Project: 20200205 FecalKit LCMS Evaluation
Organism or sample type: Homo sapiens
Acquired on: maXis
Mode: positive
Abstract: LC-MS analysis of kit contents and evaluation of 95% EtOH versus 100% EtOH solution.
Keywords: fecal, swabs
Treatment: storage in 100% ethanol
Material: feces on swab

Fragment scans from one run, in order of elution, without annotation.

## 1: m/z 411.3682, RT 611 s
strong (>30%): 411.3680
medium (5-30%): 409.2124 187.1031
weak (<5%): 409.3041 368.9978 352.1746 341.1483 293.1594 257.1880 239.0693 235.1218 223.0821 222.1046 217.0848 213.1187 200.1104 199.1107 188.1060 185.0872 179.0508 169.0629 144.8410

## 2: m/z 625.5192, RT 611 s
strong (>30%): 625.5178 622.0270
medium (5-30%): 623.5296 623.3474 623.0411 622.5537 622.5057 622.4302 610.5146 540.0034 463.1999 367.1700 353.9434 321.3286 319.1416 306.2724 290.9131 225.9140 205.0701 186.9421 137.0329 123.0154

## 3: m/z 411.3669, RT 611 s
strong (>30%): 411.3676 187.1038
medium (5-30%): 409.2167 409.1799 237.0907 188.1081 186.0940 172.0756 123.0166
weak (<5%): 409.3564 409.2682 396.3266 349.2292 349.1852 335.1627 323.1395 251.1143 234.0632 214.1257 199.1052 174.0926 173.0893

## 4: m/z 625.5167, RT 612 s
strong (>30%): 625.5162 623.0322 622.0295
medium (5-30%): 623.5414 623.4912 623.3566 607.5497 540.0012 393.9630 334.2987 333.9415 186.9510
weak (<5%): 623.5989 558.0100 337.1560 315.1709 295.1531 267.9287 253.0893 231.8864 197.0476 157.0780

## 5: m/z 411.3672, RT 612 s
strong (>30%): 411.3676
medium (5-30%): 409.2133 187.1033 186.0964
weak (<5%): 409.1704 396.3390 351.2281 351.1897 349.2370 287.1850 279.1400 279.0646 237.0969 213.1255 200.1118 199.1061 177.0662 174.0965 172.0787 147.9194 123.0154 90.9478

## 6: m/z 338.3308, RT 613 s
strong (>30%): 338.3332
medium (5-30%): 322.3083 322.1653 321.2985 303.2952 269.2568 212.1810 195.1600 193.0728 177.1429 163.1266 163.1076 150.1159 139.0857 135.0927 125.0676 123.0898 123.0168 111.0860 107.0559 97.0692 83.0554

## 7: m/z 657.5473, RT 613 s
strong (>30%): 657.5397 655.5334 654.5300 355.2536 309.2475
medium (5-30%): 654.6021 640.5331 374.2619 373.2643 356.2543 353.1870 352.3275 338.2491 337.2462 310.2474 245.1386 229.1409 199.1303 163.1235 161.1117 145.0771 133.0737

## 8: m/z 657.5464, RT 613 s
strong (>30%): 655.5278 355.2543
medium (5-30%): 657.5452 654.6214 654.5327 639.5313 373.2633 358.2327 356.2568 337.2426 310.2484 309.2455 285.2667 268.2825 245.1404 201.1457 145.0776
weak (<5%): 655.3134 640.5331 213.1464 199.1277 135.0962

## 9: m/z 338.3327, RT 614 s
strong (>30%): 338.3327
medium (5-30%): 336.1998 322.3093 321.3015 303.2824 296.3284 268.2519 223.0707 207.1957 206.0388 149.1161 111.0878 97.0717
weak (<5%): 277.0920 223.1086 219.1117 163.1316 149.0685 139.0857 135.0584 114.0635 97.0346

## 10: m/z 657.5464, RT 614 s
strong (>30%): 356.2535 355.2532
medium (5-30%): 655.5275 654.5245 639.5347 373.2624 358.2285 338.2514 337.2458 319.2292 310.2516 309.2451 295.1974 245.1367 227.1252 199.1295 185.1155 161.1107 160.0984 149.1097 146.0820 145.0768

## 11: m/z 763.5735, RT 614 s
strong (>30%): 763.5739
medium (5-30%): 761.6002
weak (<5%): 761.5284 746.5626 745.6689 727.6570 725.4230 723.6337 613.5088 460.4128 393.2322 367.1687 329.1400 293.1741 291.2226 209.0583 188.0791 173.1128 149.1065 131.0589 124.0592 108.0584

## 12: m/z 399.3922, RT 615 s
strong (>30%): 399.3924 149.1099
medium (5-30%): 303.2934 287.2614 235.2249 219.1944 217.1765 205.1780 203.1618 191.1590 179.1606 177.1434 163.1258 151.1257 137.1094 135.0923 123.0906 121.0771 109.0727 97.0740 95.0566 81.0377

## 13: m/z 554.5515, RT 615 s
strong (>30%): 554.5529 552.6343 551.6275 537.5416 536.5356 270.2652
medium (5-30%): 552.4307 538.5527 518.5358 313.2629 299.3387 298.2965 285.2821 284.2814 267.2770 266.2733 256.2556 254.2717 163.1308 135.0905 95.0560 81.0378

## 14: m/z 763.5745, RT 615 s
strong (>30%): 763.5743
medium (5-30%): 339.2786
weak (<5%): 761.9982 761.6011 761.5450 701.5124 699.6995 652.5376 601.5484 528.4129 520.5367 483.3264 454.3248 431.2050 419.2425 329.1403 265.0926 199.0361 189.1419 123.0872 102.0993 101.0390

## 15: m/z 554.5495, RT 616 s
strong (>30%): 554.5502 552.6343 551.6323 536.5350 270.2666 266.2658
medium (5-30%): 552.5252 538.5358 537.5450 534.5356 341.2778 302.2932 299.3410 299.2987 284.2849 283.2459 273.2452 254.2693 252.2545 149.0719 133.0727 109.0719

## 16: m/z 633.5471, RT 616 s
strong (>30%): 633.5406 631.5319 631.4686
medium (5-30%): 630.6812 630.5436 602.7900 330.2495 323.2413 321.2310 282.2705 267.1143 245.1744 237.0935
weak (<5%): 322.2292 317.2162 307.1384 284.2769 275.1133 236.1196 121.0695 109.0740 95.0572

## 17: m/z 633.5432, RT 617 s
strong (>30%): 633.5420
medium (5-30%): 631.5343 631.4774 323.2419
weak (<5%): 631.3976 631.2995 630.5356 618.5780 617.5330 576.5377 531.4652 399.4035 377.2505 372.2382 355.2508 330.2393 329.1432 322.2257 319.2417 307.2570 225.0467 205.1757

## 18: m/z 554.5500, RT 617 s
strong (>30%): 554.5490 552.6298 551.6325 537.5436 536.5379 284.2822
medium (5-30%): 552.5392 551.2696 472.3683 299.3361 293.1220 270.2676 256.2524 252.2559 203.1639 187.1318 157.0787 149.1114 109.0706 97.0737 95.0550 81.0373

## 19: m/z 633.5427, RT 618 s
strong (>30%): 633.5452
medium (5-30%): 631.4728 323.2424
weak (<5%): 631.5256 631.3228 630.5803 630.5336 587.4280 393.2995 377.2558 333.2692 324.2445 311.1360 298.1273 209.1737 209.0548 193.0784 185.0636 181.0632 175.1237 166.0681 149.1137

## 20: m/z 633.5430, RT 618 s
strong (>30%): 633.5430
medium (5-30%): 631.4673 323.2440
weak (<5%): 631.0938 630.5237 589.5420 585.6503 463.3659 378.2571 377.2568 367.1360 364.3203 363.1724 324.2454 311.2964 311.1508 237.0914 235.1105 173.1075 121.0379 110.9755 85.0347

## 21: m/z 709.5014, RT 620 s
strong (>30%): 642.5168 641.5122
medium (5-30%): 707.5887 707.5310 706.5706 694.5906 643.5214
weak (<5%): 707.3572 706.6126 702.8004 676.5726 603.9211 505.3173 459.2921 305.2287 303.1747 281.1423 255.1474 228.8956 223.0759 181.0387 161.1084

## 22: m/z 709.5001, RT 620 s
strong (>30%): 642.5189 641.5097
medium (5-30%): 707.6049 707.5122 707.4716 707.3895 706.6517 706.5796 706.5481 695.5738 694.5795 90.9479
weak (<5%): 706.3735 644.5075 643.5203 463.2211 441.3004 421.2581 295.1438 255.1975 235.1116 165.0652

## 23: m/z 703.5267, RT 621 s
strong (>30%): 703.5275
medium (5-30%): 701.5573 701.5002 701.4465 700.5566 419.2456
weak (<5%): 701.6611 701.3706 700.5004 700.2143 699.3476 641.5120 634.4866 633.4879 420.2473 417.2223 402.2473 401.2311 377.1900 341.1446 337.2205 82.9130

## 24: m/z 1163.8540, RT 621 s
strong (>30%): 1163.8522
medium (5-30%): 772.5519 771.5555
weak (<5%): 1082.7942 1060.0223 944.6292 913.4441 857.5952 809.5787 791.2650 790.5661 789.5629 773.5670 770.3625 521.1854 518.9565 416.2727 415.2628 398.2601 397.2655 303.2125 121.9980

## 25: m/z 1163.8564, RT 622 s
strong (>30%): 1163.8607
medium (5-30%): 772.5659 771.5535 397.2648
weak (<5%): 1142.4376 1128.9651 825.1439 790.5699 789.5750 700.3816 515.3359 510.1204 470.2414 415.2786 399.3000 398.2687 397.1786 349.1491 293.2014 269.1218 261.3095 255.0945

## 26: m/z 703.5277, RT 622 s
strong (>30%): 703.5258
medium (5-30%): 701.5613 700.4718 632.4626 419.2493
weak (<5%): 701.6287 701.4932 701.3378 700.5372 699.9794 641.5121 635.5027 635.4443 634.4623 463.3476 420.2596 411.1489 396.3387 311.1343 201.0573 181.0619 178.0322

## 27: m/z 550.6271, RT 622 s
strong (>30%): 550.6282
medium (5-30%): 548.5512 298.3381
weak (<5%): 548.5115 548.4500 548.3904 547.5507 547.3622 536.5485 362.2037 310.2417 299.3372 295.1469 295.0996 293.2992 285.1180 277.1060 252.1252 243.1566 197.0610 109.0454 95.9901

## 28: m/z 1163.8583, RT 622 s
strong (>30%): 1163.8568
medium (5-30%): 771.5567 397.2650
weak (<5%): 1154.0789 1113.4846 956.3181 940.0256 813.5541 791.5676 790.5632 789.5659 773.5422 772.5588 704.5659 658.3569 560.8400 497.3339 416.2720 398.2692 356.1815 240.1710 210.1420

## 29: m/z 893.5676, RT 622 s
strong (>30%): 540.2446 539.2404
medium (5-30%): 893.5605 890.6031 890.2877 889.8643 615.2603 541.2516
weak (<5%): 891.6821 891.6268 890.4658 835.5288 635.5012 571.2853 524.2190 520.2595 511.2078 510.2047 303.1070 278.1356 251.1187 79.9953

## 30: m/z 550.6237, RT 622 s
strong (>30%): 550.6270
medium (5-30%): 298.3340
weak (<5%): 548.6257 548.5413 548.4465 548.3314 547.9764 547.5529 547.3793 547.3062 465.2288 322.3369 302.2894 299.3379 291.1402 268.2365 245.1100 203.0922 193.0670 179.0929 157.0808 132.0684

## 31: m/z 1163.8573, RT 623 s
strong (>30%): 1163.8564
medium (5-30%): 789.5608 772.5579 771.5540 397.2639
weak (<5%): 1161.5698 1159.9342 1060.7600 939.1459 931.2883 861.0632 790.5773 773.5645 772.6583 559.8401 465.2234 416.2774 415.2728 398.2682 381.1337 326.2085 283.1000

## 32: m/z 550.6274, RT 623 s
strong (>30%): 550.6259
medium (5-30%): 298.3350
weak (<5%): 548.5618 548.4811 548.4414 547.5566 491.2963 491.2297 379.1782 367.1689 345.2360 336.2346 306.1306 304.2318 299.3416 296.3170 279.2020 231.1596 209.0576 196.0685 191.0089 119.0593

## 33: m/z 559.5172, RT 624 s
strong (>30%): 559.5173
medium (5-30%): 557.6155 557.4930 557.3766 557.2814 556.2744 543.3330 484.2506 431.3573 427.1909 369.2217 294.2622 279.1196 252.0820 201.1348 195.0757 193.0622 180.0919
weak (<5%): 277.1378 221.1897 146.8879 121.0312

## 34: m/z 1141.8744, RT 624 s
strong (>30%): 357.2685
medium (5-30%): 1141.8646 713.5489 358.2704 339.2649 201.1445 147.0919
weak (<5%): 1124.8634 1090.7238 976.0232 872.2699 791.5228 749.5702 537.9852 359.2687 321.2388 261.1706 235.1541 229.1481 221.1349 215.1637 208.1239

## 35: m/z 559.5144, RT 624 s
strong (>30%): 559.5191
medium (5-30%): 557.4961 557.4437 557.4076 557.2830 542.5259 542.4893 540.5586 491.9164 472.4135 311.2808 294.2679 193.1015 135.0998 123.0142
weak (<5%): 556.5349 556.4875 503.3401 295.2825 295.1731 172.0095 140.0562

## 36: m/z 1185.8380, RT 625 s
strong (>30%): 1185.8379 419.2461
medium (5-30%): 813.5475 812.5352 811.5432 437.2617
weak (<5%): 1182.3217 1181.8563 1051.5044 1001.5891 894.5615 837.3322 811.1200 685.5486 672.8349 615.3505 585.7022 439.2723 438.2628 420.2451 301.1144 173.0011

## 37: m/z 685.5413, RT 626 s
strong (>30%): 685.5434 401.2608
medium (5-30%): 683.6495 683.5225 683.4167 683.3358 682.6277 682.5708 682.4499 681.9528 647.5057 385.1779 280.2681
weak (<5%): 463.3483 409.2249 367.1672 346.1917 329.2348 253.0919 134.9790 123.0204 82.9130

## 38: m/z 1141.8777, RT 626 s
strong (>30%): 357.2692
medium (5-30%): 1141.8745 731.5605 714.5552 713.5511 358.2764 355.2516 221.1345 201.1474
weak (<5%): 966.2031 732.5684 359.2776 340.2608 339.2631 261.1682 249.1299 247.1471 229.1824 215.1634 195.1178 175.1267 175.0958

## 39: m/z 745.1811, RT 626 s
strong (>30%): 745.1788 743.4999
medium (5-30%): 743.6049 743.3932 743.2607 743.0029 742.5526 741.5207 661.4610 605.5335 594.2145 555.3927 464.3793 306.1963 248.1543 221.1218 219.0821 135.0978 82.9131
weak (<5%): 729.5351 569.0277 292.1764

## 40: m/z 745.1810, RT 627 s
strong (>30%): 745.1810
medium (5-30%): 743.6268 743.5377 743.3766 743.2372 742.9979 742.5916 683.5818 463.3493 460.2841 123.0155
weak (<5%): 743.4379 741.6026 740.8982 676.5948 673.6208 634.4148 532.6876 409.2603 350.2118 309.1122 137.0338

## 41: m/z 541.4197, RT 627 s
strong (>30%): 541.4176
medium (5-30%): 539.5907 539.5339 539.4031 539.2864 538.5351 485.1960 440.3626 311.2803 302.2732 254.1311 239.1136 237.0934 211.0822 191.0098 187.1329 165.0284 161.0341 147.0899 147.0198 132.9663 81.0437

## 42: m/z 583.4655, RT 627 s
strong (>30%): 583.4662
medium (5-30%): 581.5258 581.3254 580.2770 349.1512 323.1308 303.2763 235.1154 233.0901 221.0973 165.0272
weak (<5%): 580.5484 395.1665 341.2690 296.2407 292.2555 269.1245 268.2389 183.0457 157.1006 151.0911 119.0584

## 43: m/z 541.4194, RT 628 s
strong (>30%): 541.4177
medium (5-30%): 539.2784 475.4454 283.2603 148.0163 147.0152
weak (<5%): 539.4319 538.3029 522.4890 471.2052 453.4624 440.3497 377.2230 337.1968 293.2834 281.0829 257.2538 193.0620 175.1288 163.0523 158.0792 123.0160

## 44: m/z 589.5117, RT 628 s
strong (>30%): 589.5167
medium (5-30%): 587.5552 587.5005 587.4048 586.5052
weak (<5%): 587.2975 587.2674 586.4619 567.5707 529.4236 525.8583 500.4114 487.1566 357.1942 357.1404 329.1509 310.3034 299.1054 291.2528 133.0742 128.1137 95.0570

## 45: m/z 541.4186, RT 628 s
strong (>30%): 541.4206
medium (5-30%): 539.5359 539.2714 538.5622 538.5240 475.4502 439.3503 282.2702 181.0588 147.0179 109.0746
weak (<5%): 539.4805 538.2581 525.5186 476.4501 367.1931 255.0378 222.1067 207.0398 195.0790 183.1017 123.0153

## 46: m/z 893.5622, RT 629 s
strong (>30%): 893.5616 540.2409 539.2393
medium (5-30%): 615.2570 510.1977
weak (<5%): 616.2606 614.2525 541.2446 538.2311 511.2062

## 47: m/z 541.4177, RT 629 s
strong (>30%): 541.4183 147.0146
medium (5-30%): 539.4964 539.3173 539.2809 539.2451 521.4963 475.4487 439.3487 123.0934
weak (<5%): 539.1929 538.5753 476.4547 451.2402 318.2124 297.1932 292.1072 277.1250 237.0894 221.1089 197.0602 125.9994

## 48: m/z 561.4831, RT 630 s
strong (>30%): 561.4827
medium (5-30%): 559.5109 559.3818 559.3359 559.2487 558.5332
weak (<5%): 559.5754 559.4256 558.5946 558.2939 544.5072 517.2614 347.1927 338.1079 309.2816 294.2665 249.0927 237.0994 183.0826 183.0461 177.0681 163.0498

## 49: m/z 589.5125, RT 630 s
strong (>30%): 589.5159
medium (5-30%): 587.5512 587.5007 587.3993 587.2581 586.5585 586.4738 586.2931 576.5613 491.3523 437.7248 437.1669 415.2697 349.2411 295.1355 253.1300 251.1283 239.0784 237.0928 225.0494 166.0625 164.0833

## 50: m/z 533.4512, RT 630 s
strong (>30%): 533.4498
medium (5-30%): 531.5905 531.5497 531.4814 531.3724 531.2776 531.2474 530.5345 530.4940 530.3350 431.2719 397.1732 361.1554 360.2159 333.1889 282.2620 237.0927 221.0945 211.0763 193.0636 182.0733 177.0739

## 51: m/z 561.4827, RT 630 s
strong (>30%): 561.4786
medium (5-30%): 559.5196 559.4124 558.5234 223.0757 123.0151
weak (<5%): 559.3051 558.4299 558.2454 545.5021 505.2343 348.3424 310.2047 289.0876 283.2430 282.2640 281.1284 263.1478 257.0949 212.0700 193.0660 131.1415

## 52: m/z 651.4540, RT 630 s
strong (>30%): 583.4664
medium (5-30%): 651.4530 649.5417 649.4528 649.3835 649.3446 648.5344 585.4913 584.4688 352.3301 251.1043 191.1574
weak (<5%): 648.5808 648.4668 425.9534 389.1706 369.1730 365.1499 346.1602 267.1034 253.0217 223.1636
